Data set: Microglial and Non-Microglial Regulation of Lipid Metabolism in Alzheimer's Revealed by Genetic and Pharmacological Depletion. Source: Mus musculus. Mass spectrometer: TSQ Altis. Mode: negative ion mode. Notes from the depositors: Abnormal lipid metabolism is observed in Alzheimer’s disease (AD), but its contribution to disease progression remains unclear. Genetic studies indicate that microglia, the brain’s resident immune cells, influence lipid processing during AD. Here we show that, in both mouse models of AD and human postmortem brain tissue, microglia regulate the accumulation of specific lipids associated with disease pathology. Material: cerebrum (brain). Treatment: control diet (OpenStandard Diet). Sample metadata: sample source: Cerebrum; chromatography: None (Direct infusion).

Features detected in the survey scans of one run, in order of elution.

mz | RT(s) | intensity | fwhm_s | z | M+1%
990.6 | 26 | 5.8e4 | 9 | - | -
643.1 | 27 | 1.0e5 | 5 | - | -
809.3 | 27 | 8.9e4 | 4 | - | -
928.6 | 27 | 8.3e4 | 5 | - | -
609.6 | 27 | 6.8e4 | 5 | - | -
632.2 | 27 | 6.5e4 | 4 | - | -
937.8 | 27 | 5.7e4 | 2 | - | -
891.4 | 27 | 9.7e4 | 5 | - | -
639.7 | 27 | 9.3e4 | 8 | - | -
783.7 | 27 | 8.9e4 | 3 | - | -
654.0 | 27 | 8.1e4 | 5 | - | -
939.5 | 27 | 6.1e4 | 4 | 1 | 88
981.8 | 27 | 5.2e4 | 6 | - | -
750.2 | 28 | 1.1e5 | 3 | - | -
653.0 | 28 | 1.0e5 | 2 | - | -
647.8 | 28 | 8.4e4 | 10 | - | -
617.8 | 28 | 6.3e4 | 7 | - | -
945.2 | 28 | 6.1e4 | 3 | - | -
931.6 | 28 | 6.1e4 | 3 | - | -
